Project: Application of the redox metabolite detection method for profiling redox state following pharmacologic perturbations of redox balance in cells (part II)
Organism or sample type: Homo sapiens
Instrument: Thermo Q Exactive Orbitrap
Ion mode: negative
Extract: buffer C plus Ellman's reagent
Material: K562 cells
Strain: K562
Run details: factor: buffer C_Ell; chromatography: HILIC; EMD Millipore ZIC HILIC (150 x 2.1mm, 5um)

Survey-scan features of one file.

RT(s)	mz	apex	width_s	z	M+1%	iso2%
604	382.043	1.9e5	10	-	-	-
604	275.041	9.4e4	18	-	-	-
604	103.999	8.4e4	43	-	-	-
604	341.109	7.6e4	21	-	-	-
604	569.128	7.3e4	6	-	-	-
604	234.026	6.9e4	11	-	-	-
604	250.973	6.7e4	9	-	-	-
604	320.063	6.3e4	12	-	-	-
604	365.049	5.8e4	6	-	-	-
604	308.099	5.8e4	13	-	-	-
606	259.023	4.7e5	12	-	-	-
606	429.059	3.8e5	11	1	11	-
606	604.132	3.2e5	10	1	19	-
606	274.105	3.1e5	11	1	4	-
606	698.140	2.9e5	8	1	17	-
606	122.025	1.2e5	13	-	-	-
606	166.015	1.2e5	13	-	-	-
606	449.071	9.7e4	12	-	-	-
606	250.145	8.3e4	13	-	-	-
606	387.067	7.5e4	17	-	-	-
606	236.037	7.4e4	5	-	-	-
606	157.014	6.6e4	9	-	-	-
606	311.977	6.5e4	11	-	-	-
607	289.995	6.3e5	8	1	5	-
607	393.095	5.0e5	11	1	11	-
607	501.031	1.3e5	9	-	-	-
608	232.011	7.6e5	13	1	6	-
608	120.981	7.1e5	13	-	-	-
608	130.062	5.0e5	13	-	-	-
608	843.143	3.8e5	9	-	-	-
608	443.048	3.6e5	11	1	10	-
608	298.070	3.4e5	11	1	12	-
608	152.989	2.6e5	56	-	-	-
608	176.936	2.4e5	9	-	-	-
608	211.026	2.3e5	13	-	-	-
608	654.085	1.8e5	10	1	10	-
608	815.171	1.7e5	9	-	-	-
608	637.061	1.5e5	12	-	-	-
608	865.124	1.3e5	9	-	-	-
608	102.970	1.2e5	11	-	-	-
608	403.054	9.8e4	9	-	-	-
608	169.099	8.5e4	130	-	-	-
608	415.077	8.5e4	10	-	-	-
608	154.015	7.9e4	19	-	-	-
608	265.986	6.9e4	11	-	-	-
608	158.925	5.5e4	11	-	-	-
608	257.982	5.5e4	13	-	-	-
610	323.029	3.9e5	13	1	10	-
610	247.976	9.2e4	12	-	-	-
611	322.045	2.9e5	13	1	11	-
611	817.115	2.5e5	13	1	36	-
611	494.048	1.3e5	12	1	29	-
611	164.057	1.2e5	19	-	-	-
611	755.081	1.2e5	11	-	-	-
611	824.180	1.1e5	11	-	-	-
611	239.060	1.1e5	36	-	-	-
611	484.075	9.9e4	10	-	-	-
611	197.977	9.9e4	33	-	-	-
611	288.006	8.1e4	8	-	-	-
611	151.521	6.7e4	13	-	-	-
611	626.116	5.8e4	12	-	-	-
611	170.997	5.5e4	17	-	-	-
611	272.003	5.5e4	6	-	-	-
612	377.034	5.9e4	13	-	-	-
613	345.024	5.5e5	12	1	12	6
613	202.072	2.3e5	15	-	-	-
613	839.099	2.2e5	15	1	33	-
613	606.035	2.1e5	12	1	17	-
613	290.089	2.0e5	11	1	15	-
613	186.953	1.7e5	17	-	-	-
613	380.027	1.6e5	10	-	-	-
613	232.946	1.3e5	17	-	-	-
613	465.066	1.1e5	13	1	36	-
613	277.928	1.0e5	12	-	-	-
613	111.020	1.0e5	17	-	-	-
613	313.129	9.4e4	9	-	-	-
613	203.068	8.1e4	11	-	-	-
613	563.070	8.0e4	12	-	-	-
613	606.155	6.5e4	11	-	-	-
614	377.014	2.2e5	9	1	15	-
614	447.942	5.6e4	9	-	-	-
615	379.029	6.8e5	9	-	-	-
615	628.059	5.6e5	14	1	18	-
615	338.989	3.4e5	9	1	9	-
615	151.040	1.0e5	95	-	-	-
615	709.179	8.9e4	9	-	-	-
615	193.036	7.5e4	13	-	-	-
615	121.041	6.2e4	35	-	-	-
615	226.018	5.8e4	6	-	-	-
617	258.039	3.5e5	12	1	7	-
617	260.024	3.1e5	13	1	11	-
617	789.146	9.3e4	19	-	-	-
617	175.034	8.2e4	11	-	-	-
617	185.155	7.7e4	33	-	-	-
617	96.978	7.0e4	26	-	-	-
617	169.087	6.0e4	9	-	-	-
617	239.140	5.5e4	39	-	-	-
618	425.039	8.3e4	15	-	-	-
619	166.054	3.6e5	199	-	-	-
619	382.551	1.7e5	12	-	-	-
619	427.054	1.5e5	10	-	-	-
619	81.046	1.3e5	154	-	-	-
619	155.000	8.3e4	13	-	-	-
619	335.017	7.2e4	19	-	-	-
619	158.127	7.1e4	50	-	-	-
619	135.045	7.0e4	26	-	-	-
619	644.025	6.8e4	15	-	-	-
619	635.126	6.6e4	13	-	-	-
619	650.041	6.3e4	11	-	-	-
621	76.970	1.6e5	73	-	-	-
621	191.011	8.3e4	20	-	-	-
621	866.131	8.1e4	11	-	-	-
621	820.088	7.9e4	11	-	-	-
621	260.089	7.4e4	26	-	-	-
621	152.036	7.3e4	20	-	-	-
621	147.024	6.2e4	20	-	-	-
621	443.014	5.9e4	14	-	-	-
621	100.012	5.8e4	20	-	-	-
621	143.035	5.8e4	24	-	-	-
623	263.097	6.8e4	19	-	-	-
624	419.069	4.4e5	20	1	18	-
624	130.023	3.8e5	37	-	-	-
624	295.886	1.8e5	29	-	-	-
624	297.883	1.6e5	23	-	-	-
624	425.004	1.5e5	15	1	21	-
624	229.083	7.5e4	7	-	-	-
624	459.906	7.2e4	26	-	-	-
624	181.014	7.1e4	45	-	-	-
624	155.108	6.2e4	17	-	-	-
625	239.017	3.2e5	12	-	-	-
625	275.032	6.2e4	11	-	-	-
626	421.040	3.3e5	14	1	12	71
626	347.041	1.0e5	11	-	-	-
626	233.078	9.2e4	9	-	-	-
626	142.999	8.4e4	41	-	-	-
626	147.036	7.8e4	15	-	-	-
626	94.993	6.2e4	24	-	-	-
626	299.039	5.9e4	9	-	-	-
626	147.035	5.6e4	13	-	-	-
626	156.943	5.5e4	17	-	-	-
628	152.981	3.7e5	17	-	-	-
628	149.028	3.0e5	13	-	-	-
628	130.999	1.3e5	26	-	-	-
628	439.051	1.1e5	14	1	24	80
628	213.002	1.1e5	13	-	-	-
628	231.028	9.4e4	13	-	-	-
628	105.038	9.2e4	11	-	-	-
628	361.040	8.0e4	12	1	35	-
628	166.996	7.9e4	9	-	-	-
628	251.018	7.7e4	10	-	-	-
628	192.973	7.5e4	13	-	-	-
628	131.024	7.1e4	33	-	-	-
628	511.963	7.0e4	17	-	-	-
628	252.995	6.2e4	10	-	-	-
628	403.063	5.8e4	17	-	-	-
628	266.089	5.5e4	10	-	-	-
629	343.029	1.6e5	12	-	-	-
630	140.012	2.5e5	13	-	-	-
630	405.030	2.2e5	12	-	-	-
630	228.997	2.2e5	10	-	-	-
630	281.028	1.2e5	11	-	-	-
630	155.000	9.1e4	11	-	-	-
630	421.025	9.0e4	11	-	-	-
630	380.048	8.9e4	15	-	-	-
630	381.005	5.5e4	5	-	-	-
631	504.010	1.3e5	14	-	-	-
632	112.988	1.5e5	17	-	-	-
632	227.033	1.2e5	13	-	-	-
632	399.043	8.7e4	10	-	-	-
632	311.983	6.2e4	15	-	-	-
633	408.048	1.2e5	5	-	-	-
633	248.979	1.2e5	8	-	-	-
633	310.979	1.1e5	7	-	-	-
633	326.974	1.0e5	5	-	-	-
633	437.035	9.4e4	11	-	-	-
633	230.968	7.5e4	6	-	-	-
633	451.050	6.4e4	15	-	-	-
633	440.999	5.8e4	10	-	-	-
634	409.044	6.2e5	5	1	13	-
634	425.039	5.6e5	4	1	11	-
634	407.028	5.4e5	7	1	19	-
634	391.033	3.3e5	9	-	-	-
634	427.055	2.8e5	4	-	-	-
634	423.023	2.7e5	6	-	-	-
634	453.994	2.3e5	9	1	17	-
634	239.035	1.8e5	11	-	-	-
634	406.033	1.4e5	9	-	-	-
634	279.940	1.4e5	11	-	-	-
634	424.043	1.3e5	5	-	-	-
634	322.045	1.2e5	12	-	-	-
634	278.948	1.1e5	8	-	-	-
634	390.037	1.1e5	7	-	-	-
634	303.049	1.0e5	11	1	16	-
634	408.957	9.9e4	5	-	-	-
634	520.965	9.7e4	4	-	-	-
634	426.058	9.4e4	6	-	-	-
634	197.997	8.1e4	15	-	-	-
634	197.979	7.0e4	15	-	-	-
634	446.948	6.8e4	7	-	-	-
634	330.953	6.8e4	6	-	-	-
